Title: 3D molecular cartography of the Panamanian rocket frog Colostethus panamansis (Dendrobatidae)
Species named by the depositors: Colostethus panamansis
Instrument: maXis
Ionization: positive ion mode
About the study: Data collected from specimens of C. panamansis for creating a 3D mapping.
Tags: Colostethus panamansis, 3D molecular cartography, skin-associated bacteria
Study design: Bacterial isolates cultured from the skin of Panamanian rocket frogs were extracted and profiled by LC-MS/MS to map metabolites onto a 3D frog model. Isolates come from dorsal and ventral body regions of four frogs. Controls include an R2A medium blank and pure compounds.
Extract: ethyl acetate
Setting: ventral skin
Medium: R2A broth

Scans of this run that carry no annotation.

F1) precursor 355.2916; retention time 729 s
<mz>103.071 112.072 124.076 130.051 137.056 139.053 155.064 172.083 189.065 190.080 195.065 205.096 207.066 207.091 224.125 226.142 242.148 245.214 251.133 254.196 285.095 293.153 298.324 308.170 310.211 312.180 337.065 341.158</mz>
<RelativeIntensity>686 629 723 661 579 535 572 522 629 811 585 711 610 629 692 585 661 560 792 686 623 629 541 1000 723 780 566 648</RelativeIntensity>

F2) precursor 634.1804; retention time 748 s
<mz>167.053 223.057 224.085 225.037 225.066 226.047 226.070 227.030 281.064 285.003 287.004 287.025 287.999 299.066 300.066 301.062 302.044 302.073 303.029 303.064 305.010 355.074 356.070 357.074 358.065 358.097 359.078 371.120</mz>
<RelativeIntensity>319 294 303 698 520 451 673 594 398 401 355 415 351 459 565 531 363 568 335 313 440 335 1000 934 613 544 752 351</RelativeIntensity>

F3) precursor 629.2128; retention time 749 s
<mz>167.052 223.018 223.074 224.063 225.043 227.034 227.046 268.980 285.016 286.020 299.065 300.065 302.995 303.034 341.028 355.077 356.080 357.068 358.077 359.039 359.101 360.023 361.036 371.090 371.112 373.048 373.087 429.096</mz>
<RelativeIntensity>116 76 498 160 550 76 77 106 534 114 649 263 77 162 219 1000 388 242 82 475 75 118 93 147 172 75 132 122</RelativeIntensity>

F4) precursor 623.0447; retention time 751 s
<mz>245.932 287.941 290.933 291.957 329.974 331.963 333.953 351.967 352.969 353.980 393.977 395.978 411.983 413.992 414.976 415.980 455.995 458.010 476.008 477.999 479.012 520.006 540.022 540.973 541.023 558.032 559.045 623.039</mz>
<RelativeIntensity>57 70 98 56 68 220 112 104 80 62 368 67 71 224 80 141 203 86 214 362 57 67 1000 92 108 270 97 971</RelativeIntensity>

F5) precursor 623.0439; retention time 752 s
<mz>224.981 245.939 265.930 289.953 291.972 311.939 331.953 373.980 393.962 413.949 413.981 415.917 415.961 416.008 455.985 456.072 457.998 475.944 475.988 477.925 477.988 478.071 478.093 540.007 540.990 557.969 558.017 623.051</mz>
<RelativeIntensity>124 157 122 158 115 145 276 129 386 213 231 113 139 192 308 117 151 213 292 185 488 150 150 1000 155 226 549 898</RelativeIntensity>

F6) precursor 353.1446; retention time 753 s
<mz>147.088 159.083 160.091 173.048 173.102 175.044 175.090 176.096 185.107 189.110 193.092 197.124 203.107 215.129 217.091 227.104 235.106 263.148 264.204 281.166 291.103 291.137 306.134 309.142 310.150 317.135 335.142 351.246</mz>
<RelativeIntensity>244 170 119 65 91 57 1000 256 114 151 59 65 63 71 86 59 119 81 58 59 62 118 75 179 75 59 66 93</RelativeIntensity>

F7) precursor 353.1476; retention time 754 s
<mz>147.089 159.087 161.109 165.125 168.102 173.065 173.104 174.078 175.056 175.084 176.092 185.106 186.113 203.115 217.090 233.128 234.116 235.099 247.139 263.139 291.133 293.141 307.155 308.127 309.141 310.135 351.183 351.236</mz>
<RelativeIntensity>259 166 100 45 68 68 173 48 80 1000 98 51 179 104 53 93 65 46 80 71 185 48 80 50 200 61 52 77</RelativeIntensity>

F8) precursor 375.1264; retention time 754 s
<mz>96.043 105.031 131.073 140.966 149.064 152.032 183.091 184.041 187.145 188.101 200.087 211.085 212.084 229.086 247.110 249.004 254.122 261.057 263.138 271.213 293.243 295.064 303.136 313.110 331.128 357.080 357.324 373.231</mz>
<RelativeIntensity>50 52 45 63 83 68 139 42 45 50 55 1000 119 56 51 45 88 45 41 56 43 44 44 68 126 59 45 113</RelativeIntensity>

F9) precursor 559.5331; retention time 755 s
<mz>97.063 158.017 173.073 175.059 193.010 200.076 201.112 207.146 211.022 211.105 219.170 221.030 225.091 255.107 279.189 283.072 287.103 313.060 328.185 375.070 403.092 485.443 493.318 498.139 517.263 557.346 557.457 559.528</mz>
<RelativeIntensity>55 59 72 73 58 58 52 54 65 88 64 54 55 67 61 55 55 58 58 54 60 63 52 73 61 103 122 1000</RelativeIntensity>

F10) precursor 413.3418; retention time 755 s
<mz>119.085 120.065 126.039 154.078 159.071 161.003 173.083 176.149 181.075 185.040 197.070 210.103 227.032 245.087 254.108 255.165 264.175 280.187 282.017 284.255 291.160 320.272 351.185 375.236 381.276 411.211 411.251 411.297</mz>
<RelativeIntensity>472 440 478 720 483 500 566 450 550 456 445 654 593 450 472 494 445 538 511 483 741 462 1000 544 885 516 544 758</RelativeIntensity>

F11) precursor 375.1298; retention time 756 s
<mz>105.032 118.064 131.008 132.986 134.019 143.026 149.061 157.043 171.055 183.088 183.113 184.095 189.113 201.041 210.020 210.087 211.085 212.084 225.116 229.090 279.218 285.118 303.129 313.122 323.217 327.062 331.126 361.161</mz>
<RelativeIntensity>49 33 35 45 41 63 44 33 57 157 48 74 33 41 38 42 1000 69 34 92 36 46 71 38 39 42 133 41</RelativeIntensity>

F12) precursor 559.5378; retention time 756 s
<mz>114.052 152.117 154.079 197.060 212.025 226.037 229.039 229.160 240.001 243.126 244.161 247.132 253.152 274.023 301.119 317.151 324.182 378.135 389.188 396.484 429.295 484.064 501.413 517.485 518.391 530.929 557.399 557.458</mz>
<RelativeIntensity>748 529 736 568 594 626 600 897 587 620 536 574 620 1000 568 542 542 581 529 574 536 523 645 561 658 639 987 781</RelativeIntensity>

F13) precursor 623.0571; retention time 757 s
<mz>125.990 244.926 248.983 267.947 285.941 287.937 289.944 291.932 331.953 333.940 351.958 353.953 393.973 395.968 413.973 415.967 455.987 457.985 475.996 477.989 478.982 493.999 540.005 540.984 541.014 558.010 558.993 559.034</mz>
<RelativeIntensity>113 75 79 86 89 115 197 86 235 75 191 168 438 107 265 198 242 93 317 470 93 95 1000 101 191 272 97 108</RelativeIntensity>

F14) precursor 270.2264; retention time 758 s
<mz>97.065 98.059 122.095 125.064 137.095 139.121 140.104 141.088 141.111 147.080 147.101 167.079 167.115 168.103 169.082 179.128 180.138 184.096 196.132 207.151 212.120 219.097 224.119 225.159 226.145 227.154 230.134 242.080</mz>
<RelativeIntensity>65 182 126 67 70 84 265 71 90 77 68 67 343 320 205 95 119 66 89 227 93 71 71 1000 280 74 119 78</RelativeIntensity>

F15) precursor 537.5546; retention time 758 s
<mz>99.112 104.994 137.032 137.083 157.131 165.099 169.008 188.020 194.087 220.146 231.098 254.252 281.300 282.283 283.285 284.293 299.306 300.319 310.110 310.318 335.234 379.159 421.169 432.173 461.275 476.211 485.311 519.510</mz>
<RelativeIntensity>36 32 29 32 27 29 27 28 27 31 46 44 125 1000 198 33 184 77 41 31 29 29 27 33 41 29 30 28</RelativeIntensity>

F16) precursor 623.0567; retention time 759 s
<mz>167.998 269.934 289.948 311.943 331.942 351.983 353.914 353.948 373.953 393.929 393.971 395.973 413.979 415.978 416.971 455.960 456.000 457.982 475.989 477.984 478.017 478.969 540.004 541.002 541.047 557.944 558.011 620.402</mz>
<RelativeIntensity>87 69 121 94 72 148 70 109 75 96 195 78 210 284 122 110 157 73 228 371 334 116 1000 137 75 100 410 80</RelativeIntensity>

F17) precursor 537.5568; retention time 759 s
<mz>115.079 127.040 133.824 157.108 195.103 202.037 251.134 272.102 281.111 281.296 282.278 283.044 283.280 284.278 286.017 299.304 300.309 300.745 304.108 305.131 331.153 331.227 339.157 366.151 433.203 433.279 447.248 461.312</mz>
<RelativeIntensity>38 40 28 38 28 35 28 37 30 280 1000 33 217 39 31 228 79 31 37 32 60 34 34 33 29 33 30 27</RelativeIntensity>

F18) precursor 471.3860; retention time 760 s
<mz>120.957 129.065 137.055 144.031 149.053 149.108 155.065 164.033 164.950 183.097 187.077 195.112 197.078 202.138 208.070 209.117 225.115 267.084 283.139 304.089 306.039 310.080 310.151 425.302 426.103 468.441 469.200 469.311</mz>
<RelativeIntensity>755 569 662 523 543 696 563 636 689 523 596 556 815 735 662 1000 676 523 583 682 662 537 537 662 596 596 629 795</RelativeIntensity>

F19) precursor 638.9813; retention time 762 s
<mz>103.122 115.078 117.096 118.157 123.114 175.126 177.118 186.118 187.062 221.112 233.172 234.184 237.168 243.024 262.190 288.037 313.197 326.057 331.230 359.155 359.212 369.184 389.241 396.119 430.281 448.302 636.272 637.277</mz>
<RelativeIntensity>573 196 218 167 198 1000 169 274 165 188 512 218 177 171 222 163 284 181 315 194 222 175 268 196 190 250 169 494</RelativeIntensity>

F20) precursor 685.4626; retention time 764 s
<mz>139.060 171.127 177.115 192.029 211.021 232.006 239.109 242.214 266.124 320.148 333.195 353.219 355.071 378.337 379.095 427.119 436.132 440.208 553.356 569.246 576.157 609.406 652.544 665.475 666.461 682.274 683.318 683.411</mz>
<RelativeIntensity>631 604 893 705 685 624 893 658 591 772 671 678 758 631 611 658 758 1000 799 685 597 618 725 825 691 779 604 624</RelativeIntensity>

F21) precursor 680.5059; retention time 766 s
<mz>123.036 271.117 299.235 325.141 327.348 341.101 374.087 375.315 439.204 441.110 441.203 495.006 495.193 495.263 496.269 551.333 552.329 597.309 607.381 608.390 608.454 609.408 663.471 664.457 677.430 677.483 677.563 678.468</mz>
<RelativeIntensity>78 101 76 84 80 76 83 77 217 77 85 77 157 915 182 1000 448 77 802 486 119 122 581 394 105 93 79 106</RelativeIntensity>

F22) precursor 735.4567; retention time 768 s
<mz>123.038 177.147 189.113 207.211 242.136 263.075 271.148 281.949 298.976 308.334 326.055 344.008 346.124 353.154 369.159 381.223 395.238 540.171 561.375 607.357 607.401 675.510 679.519 690.421 691.504 692.512 718.440 733.533</mz>
<RelativeIntensity>435 534 435 439 426 493 444 444 453 426 426 457 448 448 431 484 1000 529 601 722 524 529 498 502 821 628 444 480</RelativeIntensity>

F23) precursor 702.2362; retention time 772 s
<mz>223.065 225.044 226.043 268.975 281.047 285.009 286.002 287.009 297.076 299.061 300.059 301.056 303.016 341.025 342.018 355.072 356.070 357.070 359.025 360.027 361.047 371.075 371.102 372.103 373.088 429.082 446.107 700.484</mz>
<RelativeIntensity>822 269 129 126 158 450 93 91 125 907 152 140 147 189 85 1000 222 185 517 97 88 190 307 122 146 266 108 94</RelativeIntensity>

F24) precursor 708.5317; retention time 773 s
<mz>223.069 224.066 225.070 226.055 235.144 268.001 300.069 301.054 303.006 305.010 322.044 344.021 345.013 356.070 357.068 358.065 361.026 374.113 375.175 429.091 439.198 495.260 551.328 552.334 607.378 663.453 704.963 706.508</mz>
<RelativeIntensity>434 310 543 497 373 299 765 561 388 351 302 399 517 428 937 742 603 296 290 316 353 529 1000 345 894 784 293 425</RelativeIntensity>

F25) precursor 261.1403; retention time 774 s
<mz>121.070 123.058 139.060 151.117 176.135 182.061 185.043 194.074 206.092 213.094 218.176 221.153 246.063</mz>
<RelativeIntensity>540 432 409 540 392 1000 472 398 472 602 449 386 489</RelativeIntensity>

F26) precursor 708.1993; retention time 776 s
<mz>167.054 223.063 224.068 225.066 226.065 227.044 287.011 298.100 299.061 300.056 301.060 355.065 356.073 357.068 358.067 359.032 360.041 361.035 371.094 372.104 373.098 374.104 375.076 430.089 431.098 432.088 663.469 706.256</mz>
<RelativeIntensity>178 502 313 370 183 190 174 226 272 323 442 389 781 1000 648 310 257 315 164 302 653 304 253 291 469 309 244 181</RelativeIntensity>

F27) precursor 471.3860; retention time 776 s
<mz>97.057 167.152 174.009 179.104 181.048 182.966 198.020 209.076 213.045 229.039 253.156 254.007 256.093 262.055 264.167 288.200 296.116 330.147 350.120 356.220 364.840 370.100 371.103 384.179 423.183 469.210 469.353 469.407</mz>
<RelativeIntensity>370 370 417 859 315 366 362 362 336 421 400 421 396 404 315 370 366 379 413 396 345 336 383 472 387 1000 566 349</RelativeIntensity>

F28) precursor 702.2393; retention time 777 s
<mz>167.057 223.064 224.064 225.042 226.048 268.975 281.053 285.010 286.013 297.087 299.063 300.061 301.059 303.022 341.020 355.073 356.069 357.063 359.028 360.030 361.027 371.102 372.103 373.078 374.078 429.089 430.095 445.118</mz>
<RelativeIntensity>205 505 104 258 68 66 109 290 99 103 647 148 103 115 129 1000 366 209 609 237 97 298 84 131 57 190 80 68</RelativeIntensity>

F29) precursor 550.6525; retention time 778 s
<mz>124.117 155.117 164.079 174.090 191.056 206.029 209.075 225.039 230.031 231.044 249.939 267.167 281.927 298.359 299.081 310.145 313.149 321.158 367.172 373.173 392.057 418.314 471.463 505.405 518.366 531.005 532.230 548.917</mz>
<RelativeIntensity>497 467 538 533 477 467 477 1000 838 568 421 492 619 543 436 533 477 457 467 452 452 432 503 477 878 421 634 452</RelativeIntensity>

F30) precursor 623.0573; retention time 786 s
<mz>247.886 250.944 265.941 291.947 331.907 331.963 332.950 351.978 373.961 393.939 393.968 413.942 413.981 415.989 454.207 455.917 455.976 475.964 476.974 477.996 540.031 540.988 557.930 557.992 558.042 559.033 573.183 621.394</mz>
<RelativeIntensity>188 156 140 264 199 184 257 213 148 146 198 290 211 227 151 142 239 286 191 516 1000 176 161 197 218 260 144 143</RelativeIntensity>

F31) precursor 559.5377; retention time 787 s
<mz>123.090 128.106 169.103 173.092 175.010 181.084 193.089 204.055 205.096 209.188 214.988 239.231 273.004 279.108 294.107 316.990 319.205 349.128 351.127 357.066 445.113 466.129 487.274 504.089 512.196 517.255 557.473 557.510</mz>
<RelativeIntensity>946 636 736 612 682 1000 682 782 728 636 620 674 697 667 643 953 597 667 682 782 612 799 674 690 736 713 837 760</RelativeIntensity>

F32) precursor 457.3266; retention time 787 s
<mz>97.056 116.994 121.098 137.059 148.993 159.042 162.096 166.101 175.029 188.073 215.957 221.138 231.054 237.130 250.993 251.156 259.104 263.110 265.103 280.977 302.115 305.208 329.121 342.123 347.109 369.041 387.174 399.290</mz>
<RelativeIntensity>378 659 584 497 395 416 438 541 400 573 578 389 400 427 405 902 551 443 389 384 389 454 513 476 502 427 476 1000</RelativeIntensity>

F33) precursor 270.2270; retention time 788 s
<mz>97.075 98.058 109.089 122.128 124.038 124.117 125.062 126.094 129.987 130.859 140.106 140.136 141.086 144.043 165.065 167.113 168.102 169.102 179.113 206.902 207.146 211.084 212.122 215.136 224.126 225.159 226.151 227.148</mz>
<RelativeIntensity>40 55 42 45 58 76 63 166 36 40 240 55 57 185 38 98 524 98 72 57 327 49 40 65 60 1000 265 48</RelativeIntensity>

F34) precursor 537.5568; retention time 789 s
<mz>104.994 124.041 173.090 183.170 192.115 193.009 195.087 241.218 241.824 260.152 272.115 275.032 281.292 282.278 283.281 285.041 299.270 299.303 300.315 316.982 317.004 317.989 334.138 371.304 415.017 432.194 438.227 535.391</mz>
<RelativeIntensity>50 42 45 51 77 52 42 66 43 47 43 49 129 1000 245 45 51 125 49 73 78 41 54 42 43 48 56 47</RelativeIntensity>

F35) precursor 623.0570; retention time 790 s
<mz>191.957 247.937 269.936 283.105 289.941 290.917 294.048 311.952 316.994 331.959 333.942 351.956 354.949 393.970 413.965 414.958 415.971 455.992 457.996 475.989 476.990 477.985 478.982 540.005 540.999 558.011 567.206 621.403</mz>
<RelativeIntensity>59 67 79 68 67 82 59 152 117 160 63 64 77 175 178 75 319 186 93 185 79 397 84 1000 117 348 73 93</RelativeIntensity>

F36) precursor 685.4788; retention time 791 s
<mz>162.042 166.091 238.121 248.047 253.163 255.098 273.004 274.154 299.053 300.105 317.003 317.225 336.969 355.020 408.149 414.128 421.147 501.162 502.343 559.506 591.316 618.979 639.500 641.426 682.275 683.282 683.316 683.475</mz>
<RelativeIntensity>621 627 595 1000 595 684 829 652 646 544 792 557 696 551 557 930 785 639 557 823 848 538 602 563 956 570 633 627</RelativeIntensity>

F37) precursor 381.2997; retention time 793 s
<mz>112.075 121.062 123.048 127.098 157.133 168.102 178.087 179.101 180.004 182.125 206.129 224.101 225.162 234.118 235.122 235.162 265.151 279.180 280.173 291.173 292.176 308.214 320.001 320.141 335.201 336.227 379.210 379.275</mz>
<RelativeIntensity>134 133 135 107 128 135 212 160 114 137 147 141 340 744 180 114 117 197 176 762 178 191 126 108 125 1000 124 144</RelativeIntensity>

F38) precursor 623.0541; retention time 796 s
<mz>141.125 266.932 289.942 290.936 291.933 295.011 306.994 317.995 323.090 329.966 331.962 332.948 372.043 393.954 393.983 413.982 415.962 455.977 456.029 476.003 477.985 540.014 541.001 541.045 557.994 602.024 603.470 620.290</mz>
<RelativeIntensity>106 114 132 134 114 124 113 148 114 134 204 114 129 172 219 259 235 198 133 155 377 1000 198 145 134 164 117 144</RelativeIntensity>

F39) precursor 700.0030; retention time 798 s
<mz>117.089 140.066 175.131 211.057 223.072 225.039 226.123 233.177 244.163 291.218 299.062 311.301 317.002 332.967 355.068 356.073 359.043 361.157 390.245 391.149 397.197 426.979 429.089 445.114 630.026 662.983 697.353 698.443</mz>
<RelativeIntensity>402 384 285 273 255 324 270 312 333 744 504 432 1000 474 753 357 318 288 384 309 369 273 570 432 282 309 660 300</RelativeIntensity>

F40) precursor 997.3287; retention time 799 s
<mz>209.061 223.064 224.065 281.057 285.017 299.066 303.014 316.994 319.003 335.005 341.017 355.073 356.071 357.067 359.029 360.023 371.099 372.103 373.080 415.044 416.038 429.089 430.097 431.079 445.120 446.124 503.095 505.106</mz>
<RelativeIntensity>78 91 77 106 88 305 92 142 72 71 149 1000 301 324 451 115 458 323 183 143 108 314 311 110 146 77 72 75</RelativeIntensity>

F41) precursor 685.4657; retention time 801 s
<mz>139.078 149.135 192.065 236.108 240.129 241.050 243.030 263.065 269.257 270.055 295.098 316.994 317.075 349.143 353.205 363.106 385.065 399.270 401.067 423.793 440.228 496.284 511.103 613.560 683.107 683.276 683.332 683.955</mz>
<RelativeIntensity>575 507 411 435 488 445 498 411 643 483 430 1000 652 416 566 522 478 560 454 411 435 560 411 416 449 691 676 445</RelativeIntensity>

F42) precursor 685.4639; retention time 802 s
<mz>123.078 132.984 189.012 191.063 233.153 243.020 263.081 267.064 273.009 273.067 274.996 299.013 302.033 317.005 338.057 365.120 369.109 369.264 377.302 399.053 427.228 437.287 456.212 580.043 597.302 602.561 629.068 683.300</mz>
<RelativeIntensity>174 192 180 194 162 285 222 255 226 186 196 265 176 1000 164 317 176 172 164 194 168 236 218 168 210 170 166 188</RelativeIntensity>

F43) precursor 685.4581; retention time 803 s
<mz>140.899 147.075 177.120 193.087 209.058 211.091 238.122 300.067 300.986 307.152 318.206 325.066 359.054 411.198 424.269 449.154 461.066 497.253 551.303 553.325 609.399 682.274 682.686 683.292 683.324 683.485 683.531 683.624</mz>
<RelativeIntensity>543 589 526 537 572 589 686 606 640 726 726 657 800 657 663 549 680 697 834 903 1000 606 531 834 589 777 526 897</RelativeIntensity>

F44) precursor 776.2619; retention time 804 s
<mz>167.057 223.066 225.043 266.997 281.051 285.012 297.077 297.272 299.062 300.060 301.061 303.018 341.012 343.017 355.075 356.068 357.071 359.031 360.017 361.023 371.100 372.110 373.070 429.077 430.099 445.115 446.114 503.113</mz>
<RelativeIntensity>113 324 70 128 69 128 84 66 520 216 65 85 120 97 1000 350 175 254 95 75 397 122 123 129 88 138 96 154</RelativeIntensity>

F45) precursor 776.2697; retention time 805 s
<mz>167.056 223.064 225.044 268.983 281.051 285.008 286.013 297.079 299.061 300.063 301.056 303.022 341.021 355.071 356.070 357.071 359.028 360.022 361.025 371.102 372.113 373.077 374.088 415.036 429.085 430.095 431.098 445.117</mz>
<RelativeIntensity>125 225 169 75 123 225 63 133 569 119 76 97 61 1000 303 277 381 118 132 409 74 113 52 54 193 141 55 74</RelativeIntensity>

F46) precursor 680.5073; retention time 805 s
<mz>117.098 157.157 259.126 295.148 316.994 335.067 383.141 414.985 416.087 439.206 440.208 495.264 496.271 497.283 551.247 551.334 552.329 553.317 553.370 607.388 608.401 609.393 662.271 663.452 664.459 665.460 677.419 677.500</mz>
<RelativeIntensity>46 43 37 45 45 29 70 30 29 173 79 871 191 51 39 1000 293 56 50 805 267 92 31 353 176 44 71 34</RelativeIntensity>

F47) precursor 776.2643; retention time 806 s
<mz>149.044 167.055 223.063 225.047 268.980 281.050 285.008 286.010 297.083 299.062 300.062 301.060 303.018 341.019 355.069 356.071 357.067 359.029 360.030 361.027 371.099 372.103 373.085 415.037 429.088 430.093 431.095 445.120</mz>
<RelativeIntensity>68 144 410 140 56 136 302 95 123 688 239 120 112 107 1000 381 181 588 143 110 260 119 143 63 215 65 63 82</RelativeIntensity>

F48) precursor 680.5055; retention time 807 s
<mz>254.819 263.050 301.226 313.995 383.127 383.157 439.202 440.198 480.000 495.171 495.273 495.399 496.228 496.268 497.291 547.249 551.339 552.350 553.346 607.308 607.397 608.403 609.413 634.264 663.455 664.467 664.691 665.472</mz>
<RelativeIntensity>50 42 38 48 71 47 430 50 40 55 993 46 81 305 82 47 1000 429 138 105 952 387 130 40 545 267 42 78</RelativeIntensity>

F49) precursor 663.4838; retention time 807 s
<mz>175.133 177.165 211.082 239.043 311.146 316.996 366.196 375.242 381.124 383.128 384.156 404.282 439.200 440.224 495.261 496.267 497.269 507.379 509.164 525.344 528.348 551.328 552.336 593.162 607.399 608.409 661.213 663.483</mz>
<RelativeIntensity>79 84 72 82 105 126 79 85 80 173 72 83 338 154 1000 429 105 69 73 91 93 663 242 103 562 210 79 151</RelativeIntensity>

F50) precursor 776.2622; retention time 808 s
<mz>167.052 223.063 224.063 225.041 226.044 281.051 285.009 286.014 287.004 297.077 299.060 300.060 301.056 303.011 341.015 355.067 356.068 357.068 359.022 360.027 361.032 371.101 372.100 373.085 374.085 429.086 430.089 445.115</mz>
<RelativeIntensity>178 340 53 202 73 139 201 81 55 86 429 120 74 76 82 1000 344 216 425 89 86 365 83 134 82 218 83 67</RelativeIntensity>

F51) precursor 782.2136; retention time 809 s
<mz>117.107 223.066 224.062 225.051 286.001 287.012 299.063 300.060 301.059 302.055 303.020 305.002 305.029 355.069 356.068 357.064 358.070 359.050 360.018 361.025 362.015 363.028 371.103 373.102 430.099 431.090 446.116 447.115</mz>
<RelativeIntensity>143 172 146 262 151 329 385 264 329 197 187 152 169 746 555 1000 204 170 354 487 243 146 190 347 139 164 134 181</RelativeIntensity>
